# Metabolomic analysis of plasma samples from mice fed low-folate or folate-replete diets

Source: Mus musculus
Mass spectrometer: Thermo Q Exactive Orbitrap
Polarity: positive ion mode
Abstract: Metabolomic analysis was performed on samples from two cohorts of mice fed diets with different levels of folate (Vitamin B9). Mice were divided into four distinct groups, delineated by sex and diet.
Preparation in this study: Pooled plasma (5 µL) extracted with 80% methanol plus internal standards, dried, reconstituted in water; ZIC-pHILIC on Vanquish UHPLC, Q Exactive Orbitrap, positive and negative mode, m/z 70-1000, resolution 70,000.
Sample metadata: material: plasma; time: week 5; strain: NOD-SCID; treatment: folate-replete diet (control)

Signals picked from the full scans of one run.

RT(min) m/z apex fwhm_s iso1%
8.83 868.568 9.9e5 19 -
8.83 868.457 6.9e5 21 -
8.85 120.066 2.0e7 12 5
8.85 102.055 5.8e6 12 -
8.85 781.761 2.0e6 13 -
8.85 710.829 9.4e5 10 -
8.85 826.268 9.3e5 8 -
8.85 781.962 8.6e5 8 -
8.85 711.058 6.5e5 12 -
8.87 125.076 2.1e6 10 -
8.87 744.489 1.5e6 7 -
8.87 822.960 1.1e6 27 -
8.87 710.875 1.0e6 27 -
8.87 742.190 9.9e5 8 -
8.87 710.737 9.6e5 37 -
8.87 706.846 8.4e5 12 -
8.87 646.733 6.7e5 13 -
8.89 110.071 9.1e6 19 6
8.89 680.053 1.0e6 12 -
8.89 706.798 7.9e5 9 -
8.89 750.248 7.3e5 21 -
8.90 156.077 6.9e7 17 7
8.90 118.079 5.2e6 17 -
8.90 164.085 1.1e6 22 -
8.90 710.920 1.0e6 23 -
8.90 822.803 9.0e5 26 -
8.90 676.265 8.7e5 8 -
8.90 744.869 8.3e5 10 -
8.90 750.201 8.1e5 14 -
8.92 165.088 2.3e7 19 -
8.92 674.853 1.5e6 8 -
8.92 178.059 1.1e6 13 -
8.92 919.543 1.1e6 15 -
8.92 157.074 8.1e5 17 -
8.92 750.294 6.7e5 8 -
8.94 258.110 6.0e7 13 9
8.94 114.066 1.5e6 12 -
8.94 708.277 1.1e6 15 -
8.94 362.083 7.4e5 12 -
8.94 336.087 7.2e5 12 -
8.96 132.077 3.6e8 12 0
8.96 133.080 1.7e7 12 9
8.96 343.164 1.7e6 13 -
8.96 781.811 1.5e6 13 -
8.96 710.965 1.3e6 8 -
8.96 823.065 1.1e6 8 -
8.96 742.289 9.5e5 15 -
8.96 868.680 8.4e5 9 -
8.96 782.832 7.4e5 15 -
8.98 280.092 4.3e6 12 -
8.98 133.074 4.0e6 12 -
8.98 441.162 2.1e6 13 25
8.98 744.536 1.6e6 15 -
8.98 822.908 1.5e6 14 -
8.98 744.727 1.2e6 12 -
8.98 710.783 1.0e6 24 -
9.00 744.679 1.7e6 12 -
9.00 781.709 1.4e6 7 -
9.00 132.036 1.3e6 10 -
9.00 781.862 1.3e6 23 -
9.00 781.913 1.2e6 17 -
9.00 782.616 1.0e6 8 -
9.00 132.070 8.6e5 12 -
9.00 708.229 8.3e5 9 -
9.00 132.118 7.3e5 12 -
9.02 90.055 1.4e7 13 4
9.02 744.821 9.1e5 13 -
9.02 651.804 8.9e5 13 -
9.02 822.855 8.7e5 13 -
9.02 747.245 8.0e5 10 71
9.06 132.066 4.4e6 10 -
9.06 706.989 9.2e5 20 -
9.06 743.590 9.0e5 17 -
9.06 708.372 8.2e5 15 -
9.06 680.011 7.9e5 13 -
9.06 94.062 7.4e5 10 -
9.08 744.632 1.4e6 17 -
9.08 744.775 1.3e6 13 -
9.08 676.082 8.2e5 6 -
9.08 129.066 8.0e5 10 -
9.08 781.611 7.1e5 12 -
9.10 385.003 9.7e5 36 -
9.12 230.096 1.1e6 10 -
9.12 390.105 1.1e6 13 -
9.12 750.344 8.2e5 24 -
9.12 407.075 7.6e5 13 -
9.14 203.053 3.0e7 10 6
9.14 234.077 1.5e7 20 7
9.14 391.101 4.7e6 12 15
9.14 307.026 3.4e6 14 -
9.14 281.030 2.1e6 9 -
9.14 744.440 1.0e6 29 -
9.14 306.030 9.5e5 12 -
9.14 823.116 7.1e5 6 -
9.16 244.079 2.5e6 10 -
9.16 386.146 1.0e6 10 -
9.16 823.013 9.5e5 7 -
9.16 304.150 8.8e5 9 -
9.16 823.066 7.5e5 7 -
9.18 674.762 7.1e5 26 -
